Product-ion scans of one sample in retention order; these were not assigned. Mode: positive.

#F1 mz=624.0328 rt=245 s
477.9884[4];
540.0049[14];
558.0134[5];
622.0289[100]

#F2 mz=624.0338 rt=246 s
477.9887[5];
540.0052[16];
558.0190[5];
622.0287[100]

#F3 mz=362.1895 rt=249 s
100.9890[21];
138.0315[21];
140.9202[22];
174.8909[23];
187.0660[27];
189.0365[21];
229.0063[21];
232.0674[21];
232.9278[24];
243.9459[21];
271.1621[23];
272.1166[23];
309.1659[22];
337.6597[24];
356.8769[21];
359.6860[29];
360.2535[28];
362.1853[100]

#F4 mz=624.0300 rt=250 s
477.9880[5];
540.0052[11];
622.0291[100]

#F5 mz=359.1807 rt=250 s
136.0174[21];
183.0725[19];
196.0848[19];
199.1000[17];
205.0860[17];
238.9762[16];
240.1151[16];
242.0844[17];
243.0608[15];
252.9361[17];
262.1328[16];
265.0638[17];
271.1260[15];
277.0961[15];
293.9431[18];
321.1186[31];
337.1709[26];
359.1783[100]

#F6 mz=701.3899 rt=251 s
129.1034[8];
159.0636[5];
184.1053[5];
203.0963[5];
258.9826[5];
314.1854[5];
322.1922[5];
520.9145[5];
525.2843[6];
536.2426[5];
537.2293[5];
578.8295[9];
624.9974[5];
637.3171[5];
644.0089[19];
669.8114[5];
692.2896[6];
701.3902[100]

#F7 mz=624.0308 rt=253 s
475.9923[5];
477.9891[6];
540.0049[13];
558.0136[5];
622.0294[100]

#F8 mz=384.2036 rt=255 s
99.9934[9];
119.9876[9];
144.0703[12];
152.0025[9];
168.9750[10];
176.0587[10];
192.9918[10];
229.9768[9];
268.9804[10];
275.9713[9];
292.9066[9];
303.0964[9];
313.1926[12];
331.2072[13];
332.2107[10];
360.2522[19];
381.6865[12];
384.2035[100]

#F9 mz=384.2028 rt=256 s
129.1059[9];
144.0632[9];
198.0791[9];
208.9236[9];
226.1630[8];
248.0162[8];
254.0452[8];
282.8275[10];
288.9655[10];
295.1902[18];
311.1848[11];
313.2054[21];
331.2106[9];
340.2392[9];
355.2282[9];
381.6986[9];
382.2029[10];
384.2022[100]

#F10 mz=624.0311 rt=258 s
475.9930[5];
477.9895[4];
540.0042[13];
558.0142[6];
622.0286[100]

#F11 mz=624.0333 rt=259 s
477.9867[6];
540.0065[15];
558.0132[5];
622.0287[100]

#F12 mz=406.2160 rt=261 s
120.0421[12];
196.0786[9];
196.9771[9];
198.0371[9];
198.0847[9];
249.1241[10];
276.0243[10];
282.0984[10];
283.9734[10];
284.0774[9];
287.8873[10];
315.0729[9];
319.1593[9];
331.9534[12];
345.1689[9];
359.2389[9];
403.7036[15];
406.2179[100]

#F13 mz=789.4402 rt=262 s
168.0424[7];
213.0846[11];
220.1162[7];
263.9256[8];
320.1699[10];
396.2091[7];
446.9808[7];
480.3336[8];
520.9373[7];
551.3349[7];
559.2443[7];
582.0806[7];
590.7750[7];
622.0057[7];
643.9937[9];
644.0356[11];
772.3407[7];
789.4423[100]

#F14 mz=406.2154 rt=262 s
137.0023[16];
177.1114[17];
181.0879[20];
204.9669[19];
211.0087[16];
221.0858[16];
230.9198[17];
279.2177[16];
303.1208[16];
313.2034[15];
319.1952[18];
320.9788[15];
331.8881[16];
340.2283[15];
345.1800[16];
355.6673[20];
387.9611[18];
406.2155[100]

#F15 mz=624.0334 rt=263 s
477.9873[6];
540.0050[14];
558.0142[6];
622.0285[100]

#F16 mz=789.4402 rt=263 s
129.1024[12];
146.1033[12];
160.1045[12];
170.0634[13];
295.1078[13];
388.2002[13];
441.2095[12];
462.1884[13];
474.7102[12];
496.9027[12];
543.4007[15];
556.2643[12];
647.8411[11];
692.3159[13];
727.9960[12];
768.3966[12];
776.8717[13];
789.4442[100]

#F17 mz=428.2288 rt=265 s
140.9202[6];
157.1317[7];
161.0628[6];
177.1084[6];
196.0814[6];
199.0887[9];
208.0615[6];
227.1698[6];
257.9268[7];
258.1218[7];
285.7638[7];
295.1749[6];
307.1535[6];
370.1841[6];
377.1552[8];
399.8302[6];
425.7304[14];
428.2276[100]

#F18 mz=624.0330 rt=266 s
477.9869[4];
540.0040[12];
558.0145[5];
622.0294[100]

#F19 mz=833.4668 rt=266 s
129.1023[15];
184.1134[7];
213.0847[8];
294.1751[9];
443.1097[8];
465.2226[8];
506.1310[8];
515.2656[8];
527.5903[8];
598.2966[8];
607.9202[11];
622.0204[21];
623.9131[7];
625.9929[9];
718.2182[12];
790.8237[8];
831.7659[8];
833.4715[100]

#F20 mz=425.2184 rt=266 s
152.0614[24];
164.9862[38];
188.0991[24];
189.0469[33];
218.1067[25];
233.0690[34];
240.1134[59];
247.1081[24];
262.1296[29];
295.1910[33];
295.9289[24];
311.0479[25];
313.1983[55];
315.1612[26];
332.2129[28];
374.1618[30];
376.8612[30];
425.2200[100]

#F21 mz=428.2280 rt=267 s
139.0858[8];
144.0732[7];
176.8916[7];
183.1129[6];
225.0690[7];
234.0769[7];
253.9818[7];
263.8963[7];
296.1961[7];
318.1219[8];
326.1518[8];
369.1587[11];
403.2281[7];
409.1887[10];
425.2128[7];
425.7299[13];
426.2134[12];
428.2263[100]

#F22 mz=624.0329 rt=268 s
477.9886[5];
540.0062[12];
558.0142[5];
622.0292[100]

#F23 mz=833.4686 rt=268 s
140.0686[16];
279.1578[16];
506.4177[15];
526.5396[19];
529.0314[16];
557.9250[15];
565.0318[17];
583.4163[15];
600.8601[16];
636.2275[16];
741.3255[18];
746.9663[17];
773.6411[16];
798.3077[16];
819.4428[16];
825.7159[16];
830.4205[21];
833.4731[100]

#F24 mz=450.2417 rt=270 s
111.0458[8];
133.0849[12];
145.0155[6];
177.1106[5];
207.0550[8];
233.0646[6];
234.0727[4];
248.9856[5];
269.8690[4];
337.1734[4];
341.2416[5];
341.9115[4];
425.2230[6];
427.2291[4];
447.2359[9];
447.7378[12];
448.2339[4];
450.2409[100]

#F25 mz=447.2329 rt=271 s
144.0775[20];
196.0841[17];
214.9149[16];
218.1069[19];
222.8499[16];
222.8975[19];
240.1092[18];
272.9346[19];
279.1045[17];
298.3303[17];
303.1137[19];
324.1635[17];
341.2435[20];
365.1382[17];
418.2032[17];
425.2150[25];
434.8741[18];
447.2325[100]

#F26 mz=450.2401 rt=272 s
111.0416[5];
120.0768[6];
134.9091[5];
136.0697[5];
144.0751[5];
171.0458[5];
180.9539[6];
199.0887[5];
218.1069[5];
227.1067[5];
250.9806[6];
262.1276[9];
323.2190[7];
359.2455[7];
388.3294[5];
425.7119[5];
447.2415[10];
450.2397[100]

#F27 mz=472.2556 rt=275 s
136.0837[3];
152.0590[3];
155.0679[4];
177.1158[4];
218.0924[3];
240.1098[3];
249.9722[3];
262.1234[3];
283.1758[3];
284.9200[3];
299.0424[3];
358.1530[3];
404.7362[3];
469.2432[6];
469.7491[11];
470.2568[4];
470.7405[4];
472.2558[100]

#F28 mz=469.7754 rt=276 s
110.0665[83];
133.0833[98];
145.0372[60];
163.0265[69];
166.0887[64];
177.1061[100];
221.1391[55];
233.0699[65];
240.1132[93];
256.0349[67];
256.1687[56];
270.7133[70];
295.0976[57];
331.1852[62];
425.7238[60];
437.3806[60];
446.3206[66];
447.2411[56]

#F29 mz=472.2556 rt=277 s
129.1023[5];
174.0733[6];
192.8841[4];
193.9525[5];
218.0925[4];
229.9138[5];
233.0727[5];
263.1309[5];
324.8018[5];
342.1142[5];
350.1713[5];
352.0583[5];
367.7643[5];
394.1124[4];
469.2451[5];
469.7546[8];
470.2490[8];
472.2548[100]

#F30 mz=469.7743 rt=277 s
130.0915[68];
164.9147[71];
183.7866[67];
233.0583[82];
235.7994[67];
240.1067[71];
277.0602[70];
288.1339[81];
308.0996[68];
312.1828[74];
340.8711[70];
349.3747[72];
350.0409[77];
357.8363[70];
419.7311[77];
422.6843[72];
422.8112[82];
431.1718[100]

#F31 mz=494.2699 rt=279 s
139.0810[3];
163.0236[3];
177.1119[4];
196.0925[3];
213.0847[3];
244.8605[3];
252.9962[3];
253.1672[4];
265.1674[4];
278.9781[3];
330.9459[3];
332.8494[3];
345.0282[3];
368.9325[3];
437.0598[3];
491.2589[7];
491.7636[11];
494.2670[100]

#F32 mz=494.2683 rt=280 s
151.0054[2];
166.0872[2];
177.1154[4];
178.1059[2];
193.0304[2];
207.1150[3];
218.1028[4];
226.0940[2];
260.9495[2];
346.8901[2];
347.1718[2];
347.6504[2];
365.1537[3];
459.3897[3];
470.2582[2];
491.2556[3];
491.7550[4];
494.2674[100]

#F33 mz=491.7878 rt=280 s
144.0776[56];
174.0705[69];
183.1100[53];
196.0832[93];
219.1367[60];
221.1408[90];
227.1000[53];
233.0703[70];
271.1323[55];
321.1140[67];
333.2270[63];
346.2269[55];
351.7741[54];
365.1427[69];
394.4241[59];
464.8188[70];
469.2462[100];
490.2608[54]

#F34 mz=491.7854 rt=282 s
110.0769[50];
111.0386[50];
133.0850[91];
144.0746[100];
151.0959[49];
166.0884[81];
173.1344[51];
201.1241[65];
213.9415[51];
218.0863[49];
271.9261[53];
320.9536[55];
324.1598[51];
344.2117[54];
359.1738[57];
401.1284[56];
407.3466[57];
469.2481[54]

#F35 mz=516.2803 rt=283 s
129.1009[3];
130.0642[4];
131.0762[3];
144.0824[2];
159.0940[2];
166.0847[2];
169.1199[2];
277.9221[2];
293.1962[2];
305.1581[4];
357.9529[2];
398.8597[3];
478.2724[2];
491.2646[4];
513.2706[13];
513.7693[6];
514.2701[3];
516.2797[100]

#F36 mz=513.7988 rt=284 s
133.0865[40];
144.0746[100];
177.1141[68];
183.0832[39];
196.0856[40];
218.0952[38];
271.1325[66];
273.9022[38];
277.0899[38];
284.1243[42];
304.9912[47];
318.3952[43];
335.3086[42];
347.2091[42];
358.0546[39];
382.1964[42];
419.2238[39];
473.6872[45]

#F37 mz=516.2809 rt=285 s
143.1474[3];
144.0741[4];
172.0703[3];
188.1018[4];
195.0562[3];
218.0922[2];
273.9087[2];
277.0910[2];
319.2196[3];
366.8754[2];
377.8434[2];
431.0394[2];
450.2687[2];
492.7782[2];
513.2709[3];
513.7748[4];
514.2778[3];
516.2819[100]

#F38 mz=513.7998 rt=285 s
120.0814[90];
130.0597[63];
133.0882[99];
161.0602[70];
166.0882[70];
205.0883[72];
220.0895[59];
233.0842[69];
253.0912[81];
284.1444[59];
293.1349[76];
303.1137[100];
309.0119[69];
340.8635[58];
342.8101[59];
374.1194[70];
414.1513[61];
423.3513[79]

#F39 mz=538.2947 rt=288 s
120.0791[2];
133.0841[3];
144.0771[3];
156.0756[2];
177.1118[2];
283.1711[2];
289.9608[2];
340.3015[2];
344.1304[2];
356.0650[2];
380.3349[2];
421.4001[2];
439.9980[2];
513.7850[2];
535.2820[4];
535.7906[3];
536.3045[2];
538.2928[100]

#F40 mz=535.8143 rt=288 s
110.0743[19];
120.0818[31];
133.0863[100];
144.0742[30];
166.0882[25];
168.0732[17];
177.1179[17];
183.0697[19];
188.0972[19];
294.3525[18];
324.1381[22];
326.1516[19];
339.9381[17];
356.9519[21];
360.8353[23];
365.7325[18];
442.7241[17];
513.7898[18]

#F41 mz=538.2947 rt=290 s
117.9816[3];
120.0835[3];
206.0995[4];
239.1114[4];
251.0710[3];
328.1530[3];
330.1461[3];
368.0312[3];
380.2300[3];
399.7265[3];
419.6900[3];
429.1942[3];
441.3725[3];
446.2595[4];
535.2894[4];
535.7833[7];
536.2824[4];
538.2955[100]

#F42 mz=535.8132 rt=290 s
102.0676[47];
133.0866[100];
166.0883[47];
174.1362[49];
177.1075[46];
201.1232[73];
211.1184[43];
221.1329[45];
226.1599[54];
251.0814[60];
296.2027[51];
316.9442[45];
324.1436[43];
347.9288[47];
403.2038[43];
410.1672[44];
483.0938[43];
523.9028[58]

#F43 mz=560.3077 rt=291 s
133.0849[3];
144.0755[2];
157.0991[2];
166.0908[3];
188.0662[2];
197.0942[2];
284.1274[2];
305.1614[2];
328.1566[2];
418.1013[2];
434.8987[2];
439.0174[2];
441.6735[2];
443.9099[2];
446.3747[2];
535.2815[2];
557.8073[3];
560.3067[100]

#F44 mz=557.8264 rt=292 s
130.0551[61];
133.0522[57];
133.0847[95];
143.0425[55];
144.0733[100];
166.0894[77];
187.0713[59];
188.1017[55];
208.0297[54];
218.1009[63];
263.0983[67];
311.9047[59];
319.9773[54];
339.8536[55];
372.8461[60];
459.0101[63];
484.0084[82];
513.2815[80]

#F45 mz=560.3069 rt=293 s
133.0860[4];
141.0997[4];
144.0751[3];
161.0654[3];
183.1451[4];
221.1330[4];
240.1158[3];
347.3463[3];
382.1808[3];
415.2266[3];
468.2063[3];
489.2110[3];
494.7732[3];
512.5538[3];
557.3125[3];
557.7988[7];
558.3038[4];
560.3059[100]

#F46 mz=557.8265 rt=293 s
100.9930[67];
111.0458[55];
124.0812[56];
129.0984[100];
133.0863[52];
144.0776[93];
157.1017[60];
227.0984[63];
232.0127[59];
237.1367[59];
240.1082[70];
265.1568[89];
323.0321[62];
326.9356[66];
393.9935[59];
474.9646[54];
506.3054[54];
535.2888[57]

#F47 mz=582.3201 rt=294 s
129.1047[3];
130.0892[2];
131.0808[2];
133.0830[2];
144.0778[2];
177.1138[4];
233.0753[2];
277.0900[2];
288.9418[1];
335.8993[2];
412.8038[2];
421.7109[2];
493.0927[2];
508.0761[2];
579.3111[2];
579.8172[4];
580.3169[4];
582.3196[100]

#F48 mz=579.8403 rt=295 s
110.0707[59];
111.0417[37];
133.0842[51];
144.0768[35];
166.0867[36];
177.0399[46];
177.1104[100];
221.1360[54];
226.1525[33];
240.1199[39];
257.0836[40];
262.1273[34];
333.3944[34];
337.1589[35];
365.1416[43];
406.6643[35];
442.8500[37];
553.2759[37]

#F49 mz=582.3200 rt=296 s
120.0792[2];
129.0991[5];
133.0872[3];
183.1506[2];
246.2080[3];
352.1553[2];
394.7684[2];
400.3477[2];
409.0356[2];
412.4884[2];
438.8676[3];
439.2137[2];
557.3016[2];
579.3203[3];
579.8105[5];
580.2141[2];
580.3197[3];
582.3192[100]

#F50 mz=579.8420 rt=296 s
133.0842[65];
144.0718[100];
166.0873[60];
171.1135[43];
177.1121[56];
201.1271[56];
277.1231[44];
284.1411[38];
299.9585[38];
372.0129[40];
432.2013[39];
459.1896[38];
459.6887[40];
467.6899[40];
505.6028[40];
507.2778[40];
557.7853[76];
573.7937[39]

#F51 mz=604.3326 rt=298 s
166.0883[1];
219.0985[2];
303.8764[1];
324.1813[2];
327.8719[1];
328.9395[1];
350.4168[1];
352.8688[2];
358.8156[1];
397.3427[1];
407.1659[1];
415.8946[2];
478.9428[1];
567.3187[2];
601.3369[3];
601.8278[3];
602.3284[2];
604.3342[100]

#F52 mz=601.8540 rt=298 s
133.0859[64];
144.0741[64];
177.1134[100];
188.1005[26];
199.0718[26];
202.9459[24];
211.1415[24];
218.0981[29];
233.0639[32];
265.1717[31];
270.1077[28];
287.9580[25];
432.3584[28];
466.1673[25];
479.2347[33];
497.2376[26];
508.7265[26];
561.9700[27]

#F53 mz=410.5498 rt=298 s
144.0727[32];
179.9245[36];
189.0480[43];
189.9240[34];
196.0813[88];
205.9424[30];
207.0531[59];
233.0693[75];
252.9424[31];
262.1244[37];
277.0924[100];
278.0990[37];
303.1310[34];
321.1202[39];
323.2204[45];
337.2011[39];
388.2683[39];
408.8776[56]

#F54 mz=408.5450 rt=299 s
139.0307[62];
145.0125[100];
152.0592[79];
174.0699[59];
189.0428[85];
203.9708[61];
207.0487[93];
218.0961[64];
233.0676[93];
240.1034[60];
251.0797[74];
270.9326[60];
277.0943[90];
320.1961[57];
359.2407[91];
365.1488[80];
388.2725[72];
393.8827[60]

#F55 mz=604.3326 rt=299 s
144.0765[3];
166.0847[3];
180.9861[2];
227.1038[2];
244.1604[2];
311.1427[2];
347.1684[2];
356.9644[2];
376.2242[2];
394.2505[2];
394.3414[2];
407.2183[2];
460.4486[2];
465.2355[2];
601.3234[4];
601.8291[3];
602.3391[5];
604.3329[100]

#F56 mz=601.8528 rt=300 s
105.0775[29];
126.0443[30];
133.0897[43];
144.0762[55];
157.1317[27];
166.0925[100];
177.1103[40];
199.1225[30];
246.1111[27];
298.8737[28];
303.1207[27];
345.9014[31];
377.9363[29];
385.9487[28];
390.9105[36];
444.8962[28];
470.1033[28];
527.4943[34]

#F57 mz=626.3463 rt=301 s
110.0726[2];
133.0882[2];
144.0782[3];
177.1118[2];
393.9745[2];
476.9878[2];
477.9915[2];
541.0043[6];
542.0085[2];
582.8201[3];
622.0319[2];
622.6909[2];
623.0272[30];
623.3459[3];
623.8381[5];
624.0345[14];
624.3528[3];
626.3456[100]

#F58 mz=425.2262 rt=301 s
110.0749[24];
120.0487[25];
139.0307[24];
148.0607[24];
163.0277[31];
177.1177[33];
182.0565[29];
189.0427[33];
203.9623[24];
233.0610[35];
251.0751[35];
259.0873[29];
277.0916[42];
295.1908[35];
331.2220[33];
409.1822[29];
423.2218[100];
425.2268[47]

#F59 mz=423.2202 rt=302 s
144.0696[20];
145.0172[43];
147.0164[34];
177.1153[26];
183.9624[20];
196.0835[28];
233.0741[56];
234.0714[29];
267.9794[18];
269.0817[20];
277.0956[40];
295.1955[54];
304.2236[21];
311.1462[20];
313.2009[30];
365.1734[22];
409.1855[21];
423.2222[100]

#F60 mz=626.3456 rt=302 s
102.0667[4];
110.0689[5];
133.0865[5];
177.1102[6];
246.9190[3];
332.9537[3];
352.9561[4];
393.9809[9];
478.9959[5];
541.0093[6];
541.0199[4];
560.0230[6];
623.0322[43];
623.3304[5];
623.8322[3];
624.0402[12];
624.3298[5];
626.3477[100]

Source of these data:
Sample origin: Homo sapiens
Acquired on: maXis
Method: aqueous extract, maXis
Material: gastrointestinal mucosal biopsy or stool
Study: Human dataset
